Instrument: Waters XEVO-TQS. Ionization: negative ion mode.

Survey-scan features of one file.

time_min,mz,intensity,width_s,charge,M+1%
0.13,233.224,1.2e7,26,-,-
0.18,232.391,5.8e6,18,-,-
0.22,135.207,1.8e6,24,-,-
0.26,164.401,5.0e6,16,-,-
0.35,117.153,2.3e6,13,-,-
0.40,92.759,2.0e6,58,-,-
0.44,170.740,1.8e6,42,-,-
0.53,498.375,1.8e6,79,-,-
0.57,287.767,6.0e6,11,-,-
0.57,287.639,5.1e6,13,-,-
0.57,288.087,5.0e6,11,-,-
0.57,287.831,4.8e6,18,-,-
0.57,287.959,4.0e6,13,-,-
0.57,180.407,2.9e6,90,-,-
0.62,264.849,9.0e6,13,-,-
0.62,265.105,8.5e6,11,-,-
0.62,264.785,7.8e6,16,-,-
0.62,264.977,7.6e6,16,-,-
0.62,265.041,7.2e6,18,-,-
0.62,265.169,6.9e6,16,-,-
0.62,265.297,6.9e6,8,-,-
0.62,265.233,5.6e6,16,-,-
0.62,288.023,5.3e6,16,-,-
0.62,264.913,4.8e6,16,-,-
0.62,478.851,3.0e6,69,-,-
0.62,133.094,1.9e6,26,-,-
0.66,283.158,2.8e7,11,-,-
0.66,282.774,2.7e7,11,-,-
0.66,283.222,2.7e7,11,-,-
0.66,282.902,2.6e7,11,-,-
0.66,283.030,2.6e7,11,-,-
0.66,282.966,2.5e7,11,-,-
0.66,282.838,2.4e7,11,-,-
0.66,283.286,2.4e7,11,-,-
0.66,283.350,2.3e7,11,-,-
0.66,283.094,2.2e7,11,-,-
0.66,283.414,2.1e7,11,-,-
0.66,282.710,2.0e7,11,-,-
0.66,283.478,1.7e7,11,-,-
0.66,283.542,1.3e7,11,-,-
0.66,282.646,1.0e7,11,-,-
0.66,283.606,1.0e7,11,-,-
0.66,283.670,7.0e6,11,-,-
0.66,284.182,6.2e6,11,-,-
0.66,283.990,5.9e6,16,-,-
0.66,284.246,5.3e6,11,-,-
0.66,284.310,5.2e6,16,-,-
0.66,283.862,4.3e6,16,-,-
0.66,282.582,3.8e6,21,-,-
0.66,255.950,3.0e6,26,-,-
0.66,93.144,2.2e6,150,-,-
0.70,255.630,4.9e6,37,-,-
0.70,172.916,4.6e6,63,-,-
0.70,256.334,3.1e6,42,-,-
0.70,227.206,2.8e6,29,-,-
0.70,256.526,2.8e6,26,-,-
0.75,172.788,4.0e6,74,-,-
0.75,299.034,2.3e6,24,-,-
0.75,269.202,2.1e6,34,-,-
0.79,173.108,3.3e6,58,-,-
0.79,172.404,2.9e6,61,-,-
0.79,128.037,1.8e6,29,-,-
0.84,117.217,2.5e6,34,-,-
0.84,576.148,2.1e6,18,-,-
0.88,159.152,3.9e6,37,-,-
0.88,173.172,3.2e6,61,-,-
0.88,135.079,2.9e6,37,-,-
0.88,479.235,2.2e6,47,-,-
0.88,143.914,2.1e6,16,-,-
0.92,159.088,5.4e6,47,-,-
0.92,450.750,3.2e6,61,-,-
0.92,117.153,2.9e6,79,-,-
0.92,172.468,2.9e6,76,-,-
0.92,143.850,2.1e6,26,-,-
0.92,169.651,2.1e6,71,-,-
0.92,158.383,2.0e6,45,-,-
0.92,479.363,2.0e6,76,-,-
0.92,169.459,1.8e6,21,-,-
0.97,172.020,1.5e7,63,-,-
0.97,171.444,8.8e6,63,-,-
0.97,172.276,6.3e6,71,-,-
0.97,158.703,5.0e6,61,-,-
0.97,173.044,4.4e6,79,-,-
0.97,159.216,3.2e6,42,-,-
0.97,171.316,3.1e6,61,-,-
0.97,201.982,1.9e6,32,-,-
1.01,158.447,2.5e6,63,-,-
1.01,243.659,2.1e6,37,-,-
1.01,479.555,2.1e6,21,-,-
1.01,232.391,2.1e6,53,-,-
1.01,479.043,2.1e6,40,-,-
1.01,243.531,1.9e6,26,-,-
1.05,158.768,5.3e6,66,-,-
1.05,158.896,5.0e6,69,-,-
1.05,158.639,4.7e6,45,-,-
1.05,116.833,3.7e6,40,-,-
1.05,158.511,2.9e6,53,-,-
1.05,99.738,2.6e6,37,-,-
1.05,116.576,2.6e6,69,-,-
1.05,93.016,2.4e6,58,-,-
1.05,243.851,2.2e6,61,-,-
1.05,116.448,2.2e6,45,-,-
1.10,171.956,1.6e7,63,-,-
1.10,171.572,1.3e7,71,-,-
1.10,171.636,1.3e7,61,-,-
1.10,171.380,7.0e6,58,-,-
1.10,158.832,5.3e6,50,-,-
1.10,172.340,4.1e6,71,-,-
1.10,134.631,2.6e6,69,-,-
1.10,169.843,2.6e6,47,-,-
1.10,249.100,1.9e6,18,-,-
1.14,171.700,1.5e7,69,-,-
1.14,172.148,1.5e7,71,-,-
1.14,172.084,1.4e7,71,-,-
1.14,171.508,1.4e7,55,-,-
1.14,172.212,1.2e7,53,-,-
1.14,158.960,5.3e6,58,-,-
1.14,172.724,4.8e6,76,-,-
1.14,116.769,3.4e6,58,-,-
1.14,116.704,3.3e6,63,-,-
1.14,151.917,2.9e6,16,-,-
1.14,269.010,2.6e6,53,-,-
1.14,284.438,2.2e6,21,-,-
1.14,202.110,1.9e6,32,-,-
1.14,137.192,1.8e6,71,-,-
1.19,171.892,1.8e7,66,-,-
1.19,171.764,1.7e7,71,-,-
1.19,171.828,1.6e7,71,-,-
1.19,158.575,4.1e6,66,-,-
1.19,116.961,4.0e6,50,-,-
1.19,116.897,4.0e6,32,-,-
1.19,99.930,2.2e6,42,-,-
1.19,283.990,2.0e6,13,-,-
1.19,201.726,2.0e6,32,-,-
1.19,202.174,1.9e6,24,-,-
1.23,152.109,2.6e6,50,-,-
1.23,100.058,2.4e6,47,-,-
1.23,134.503,2.2e6,42,-,-
1.23,288.087,2.0e6,32,-,-
1.23,160.816,1.9e6,21,-,-
1.23,123.747,1.8e6,63,-,-
1.27,159.024,5.3e6,42,-,-
1.27,243.787,2.5e6,55,-,-
1.27,151.725,1.9e6,100,-,-
1.27,127.973,1.8e6,32,-,-
1.27,283.926,1.8e6,79,-,-
1.27,173.300,1.8e6,26,-,-
1.32,172.980,4.7e6,37,-,-
1.32,172.852,4.4e6,66,-,-
1.32,173.236,2.6e6,76,-,-
1.32,170.612,2.5e6,47,-,-
1.32,92.952,2.3e6,53,-,-
1.32,243.595,2.2e6,47,-,-
1.32,88.918,2.0e6,87,-,-
1.32,168.819,1.9e6,119,-,-
1.36,159.280,2.7e6,66,-,-
1.36,269.074,2.0e6,40,-,-
1.41,171.124,2.5e6,66,-,-
1.45,172.596,3.6e6,61,-,-
1.45,117.089,2.9e6,90,-,-
1.45,284.374,2.4e6,40,-,-
1.45,161.008,2.2e6,24,-,-
1.45,93.208,2.1e6,21,-,-
1.45,92.888,2.0e6,87,-,-
1.49,121.122,2.2e6,24,-,-
1.49,248.716,2.0e6,40,-,-
1.49,478.915,1.9e6,87,-,-
1.49,233.352,1.8e6,32,-,-
1.54,172.660,5.0e6,82,-,-
1.58,266.705,2.9e6,21,-,-
1.58,116.512,2.2e6,92,-,-
1.58,243.979,2.2e6,40,-,-
1.58,268.818,2.0e6,66,-,-
1.58,146.859,2.0e6,21,-,-
1.58,479.427,2.0e6,32,-,-
1.58,287.639,1.9e6,50,-,-
1.58,135.975,1.8e6,32,-,-
1.63,450.622,6.0e6,37,-,-
1.63,256.270,2.4e6,58,-,-
1.63,264.977,1.9e6,45,-,-
1.63,499.143,1.8e6,119,-,-
1.67,170.932,2.5e6,63,-,-
1.67,168.627,2.5e6,18,-,-
1.67,170.804,2.0e6,69,-,-
1.67,168.755,2.0e6,32,-,-
1.71,99.610,2.3e6,32,-,-
1.71,256.462,2.1e6,34,-,-
1.71,171.060,2.0e6,145,-,-
1.76,449.597,2.6e6,100,-,-
1.76,137.128,1.8e6,50,-,-
1.80,168.691,2.0e6,18,-,-
1.80,135.911,1.9e6,95,-,-
1.85,170.740,2.7e6,32,-,-
1.85,136.168,2.4e6,53,-,-
1.85,240.906,2.0e6,26,-,-
1.89,248.972,1.9e6,16,-,-
1.93,160.560,2.7e6,21,-,-
1.93,151.853,2.0e6,124,-,-
1.93,266.897,1.8e6,45,-,-
1.98,165.298,2.2e6,53,-,-
